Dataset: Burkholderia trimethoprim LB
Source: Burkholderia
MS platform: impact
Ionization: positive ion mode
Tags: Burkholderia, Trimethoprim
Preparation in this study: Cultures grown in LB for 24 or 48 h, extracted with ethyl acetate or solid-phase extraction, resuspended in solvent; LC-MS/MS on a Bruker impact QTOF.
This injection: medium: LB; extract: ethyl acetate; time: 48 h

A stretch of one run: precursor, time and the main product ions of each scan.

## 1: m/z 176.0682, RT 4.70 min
130.065  100; 176.070  12; 103.054  11; 131.068  11; 148.076  3

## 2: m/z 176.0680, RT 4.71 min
130.065  100; 103.054  11; 176.070  10; 131.068  10; 148.075  4

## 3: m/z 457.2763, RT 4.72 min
245.128  100; 246.131  17; 120.080  15; 70.065  9; 213.159  9; 154.073  4
211.143  3; 217.132  3; 283.074  2; 301.086  2

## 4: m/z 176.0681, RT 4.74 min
130.065  100; 176.070  11; 103.054  10; 131.068  10; 148.075  5; 104.056  2

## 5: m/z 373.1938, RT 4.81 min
373.198  100; 291.145  23; 123.066  9; 261.098  8; 230.117  8; 83.060  7
292.150  6; 245.104  6; 274.118  6; 213.159  5

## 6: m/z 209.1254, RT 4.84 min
70.066  100; 86.096  92; 209.128  73; 163.123  71; 98.060  62; 154.072  59
138.128  54; 183.148  39; 189.090  38; 114.091  27

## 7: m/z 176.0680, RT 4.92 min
130.065  100; 103.054  11; 176.070  10; 131.068  10

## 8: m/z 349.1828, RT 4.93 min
130.065  100; 291.145  44; 349.185  31; 261.097  15; 123.066  12; 245.103  11
275.114  8; 131.068  8; 230.116  8; 317.161  7

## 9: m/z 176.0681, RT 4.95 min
130.065  100; 103.054  10; 131.068  10; 176.070  9

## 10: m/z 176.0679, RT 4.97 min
130.065  100; 103.054  11; 131.068  11; 176.070  11

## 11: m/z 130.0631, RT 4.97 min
130.065  100; 103.054  16; 77.039  14; 102.046  3

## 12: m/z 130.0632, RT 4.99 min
130.065  100; 103.054  19; 77.038  11; 128.049  4

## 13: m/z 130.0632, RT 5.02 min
130.064  100; 103.054  19; 77.038  18; 128.049  3

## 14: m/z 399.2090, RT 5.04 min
291.145  100; 341.160  33; 399.213  29; 292.148  17; 109.076  14; 123.066  11
261.098  10; 173.081  9; 342.163  8; 275.113  7

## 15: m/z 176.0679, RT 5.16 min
130.065  100; 103.054  11; 176.070  11; 131.068  9; 174.036  5

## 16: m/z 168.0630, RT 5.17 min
168.065  100; 126.054  24; 150.055  23; 122.059  18; 125.070  5; 115.055  5
94.065  5; 81.034  4

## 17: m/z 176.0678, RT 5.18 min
130.065  100; 103.054  12; 174.036  11; 176.070  11; 131.068  9; 173.029  5
131.084  5; 91.054  3; 77.039  2

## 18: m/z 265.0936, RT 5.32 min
265.097  100; 206.083  67; 247.086  23; 207.090  19; 219.091  16; 167.060  10
248.093  7; 185.070  5; 235.086  5; 208.096  4

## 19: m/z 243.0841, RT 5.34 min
243.087  100; 198.065  58; 172.086  55; 170.071  15; 216.076  14; 145.075  12
199.068  6; 173.089  6; 130.065  6; 200.081  5

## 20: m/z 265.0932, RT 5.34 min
265.096  100; 206.083  51; 207.088  15; 247.086  15; 219.091  13; 167.059  8
248.090  4; 185.070  4; 246.093  3; 208.095  2

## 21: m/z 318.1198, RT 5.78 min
318.123  100; 171.090  15; 182.084  13; 144.081  3

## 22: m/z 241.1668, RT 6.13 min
241.169  100; 91.054  15; 185.107  11; 224.126  9; 186.114  8; 156.100  4

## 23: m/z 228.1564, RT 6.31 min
181.075  100; 209.070  47; 228.159  46; 154.065  34; 157.076  29; 182.079  24
127.112  22; 102.055  21; 155.061  17; 152.143  16

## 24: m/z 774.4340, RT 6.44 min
529.279  100; 511.269  84; 467.279  72; 493.258  63; 240.126  44; 258.137  32
530.283  29; 512.272  24; 276.148  21; 468.284  14

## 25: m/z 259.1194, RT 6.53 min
259.122  100; 181.076  52; 154.065  12; 182.080  8; 91.054  8

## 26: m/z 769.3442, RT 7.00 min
769.352  100; 672.302  11; 233.129  5

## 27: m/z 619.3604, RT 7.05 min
321.178  100; 322.182  17; 224.125  12

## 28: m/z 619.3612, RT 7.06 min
321.178  100; 322.181  15; 224.125  11

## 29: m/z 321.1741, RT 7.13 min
321.177  100; 224.125  12

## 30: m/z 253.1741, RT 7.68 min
253.177  100; 207.113  19; 181.076  8; 251.124  8; 139.051  6; 122.024  6
209.071  6; 94.028  5; 144.044  4; 112.039  4

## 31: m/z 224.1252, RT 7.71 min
149.023  100; 121.028  16; 178.123  13; 150.026  10; 136.111  10; 122.059  6
222.114  5

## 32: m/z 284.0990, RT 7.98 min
167.060  100; 185.071  56; 284.102  51; 238.097  24; 168.063  13; 213.065  12
195.054  10; 186.074  7; 140.049  6; 146.023  4

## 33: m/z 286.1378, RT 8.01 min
167.060  100; 286.140  77; 185.070  60; 284.103  52; 120.080  28; 238.096  27
168.063  22; 241.097  17; 186.074  13; 213.065  12

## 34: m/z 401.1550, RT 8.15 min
119.049  100; 266.129  27; 267.132  11; 294.123  11; 167.060  10; 120.052  9
265.107  9; 185.071  8; 401.160  7; 91.054  7

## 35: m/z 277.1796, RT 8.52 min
259.172  100; 260.175  15; 95.085  6; 83.086  6; 69.069  4

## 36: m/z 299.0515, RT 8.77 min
299.054  100; 181.012  28; 145.029  9; 123.007  6; 91.054  5; 243.066  5
282.052  5; 269.044  5

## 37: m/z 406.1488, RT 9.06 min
105.070  100; 286.095  44; 346.124  30; 121.064  27; 119.049  15; 106.072  13
144.024  11; 387.177  9; 124.991  9; 406.155  9

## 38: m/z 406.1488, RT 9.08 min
105.070  100; 346.124  40; 286.095  36; 121.064  27; 185.011  13; 106.073  12
124.990  11; 226.066  10; 98.975  9; 144.026  9

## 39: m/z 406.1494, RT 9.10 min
105.070  100; 286.096  53; 346.124  33; 121.064  31; 119.049  17; 124.990  14
106.073  13; 226.067  12; 387.181  10; 185.011  10

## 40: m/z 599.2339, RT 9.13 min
105.070  100; 406.153  92; 226.067  67; 286.096  46; 406.653  41; 387.179  38
121.064  35; 166.038  29; 407.155  15; 211.086  14

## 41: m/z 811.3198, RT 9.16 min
409.162  100; 425.156  30; 410.165  22; 426.160  7; 411.168  3; 234.064  2

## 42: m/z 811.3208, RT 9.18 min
409.161  100; 425.156  31; 410.166  22; 426.160  6; 411.167  2; 422.148  2

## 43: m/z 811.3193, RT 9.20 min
409.162  100; 425.155  34; 410.166  25; 426.160  7; 411.167  4

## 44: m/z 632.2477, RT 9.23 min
246.081  100; 105.070  37; 387.180  13; 198.221  12; 247.082  12; 121.065  10
244.226  9; 106.073  6; 388.182  5; 199.225  4

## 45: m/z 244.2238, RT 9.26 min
198.221  100; 244.227  19; 199.224  14; 83.086  4; 120.080  3; 154.073  3
69.070  2; 171.066  2

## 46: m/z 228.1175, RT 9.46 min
216.611  100; 217.113  32; 207.606  32; 225.617  14; 208.107  6; 158.048  6
208.597  5; 201.588  5

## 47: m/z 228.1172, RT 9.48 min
216.611  100; 207.607  32; 217.113  24; 225.617  11; 208.599  7; 208.107  7
201.589  4; 140.037  4

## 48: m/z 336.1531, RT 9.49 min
136.052  100; 124.112  48; 336.158  48; 138.049  25; 123.116  15; 242.139  12
81.070  7; 137.055  7; 162.068  5

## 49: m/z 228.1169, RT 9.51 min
217.114  100; 208.108  29; 140.038  19; 226.119  11; 158.049  10

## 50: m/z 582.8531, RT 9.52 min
395.232  100; 582.859  70; 404.238  63; 395.733  52; 404.741  29; 396.235  12
376.260  7; 405.241  5; 396.740  3; 397.228  2

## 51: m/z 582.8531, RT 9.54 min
395.233  100; 404.239  61; 582.858  57; 395.735  49; 404.740  29; 396.235  13
376.260  9; 405.242  6; 397.232  3; 396.738  3

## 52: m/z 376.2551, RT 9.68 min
376.259  100; 209.128  17; 292.202  17; 302.187  13; 275.175  10; 293.189  9
218.128  7; 125.070  5; 208.144  5; 126.055  3

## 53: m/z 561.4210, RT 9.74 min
270.242  100; 224.237  73; 166.086  51; 292.189  41; 120.080  35; 271.245  15
225.240  12; 293.194  7; 167.089  4; 121.083  3

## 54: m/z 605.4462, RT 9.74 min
270.242  100; 224.236  75; 314.172  62; 182.080  58; 336.216  47; 136.075  39
165.054  24; 271.246  19; 225.240  12; 315.174  10

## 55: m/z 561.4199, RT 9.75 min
270.242  100; 224.237  71; 166.086  50; 292.190  41; 120.080  39; 271.246  15
225.240  11; 293.193  7; 167.089  5; 95.085  4

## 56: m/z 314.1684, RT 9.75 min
314.172  100; 271.087  13; 188.067  5; 243.092  4

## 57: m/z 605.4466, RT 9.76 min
314.172  100; 270.242  83; 224.237  64; 182.080  48; 336.216  38; 136.075  24
165.054  19; 315.175  19; 271.245  14; 225.240  9

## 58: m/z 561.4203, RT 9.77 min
270.242  100; 224.237  72; 166.086  52; 292.190  40; 120.081  36; 271.246  16
225.240  11; 293.194  6; 167.089  4; 95.085  4

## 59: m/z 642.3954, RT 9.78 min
270.243  100; 224.237  84; 376.260  57; 119.049  22; 271.245  15; 225.240  14
237.112  10; 317.114  10; 377.261  8; 373.179  8

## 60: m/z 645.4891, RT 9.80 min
376.260  100; 377.262  20; 270.243  13; 645.495  10; 224.237  9; 394.270  5
271.245  4; 225.241  4
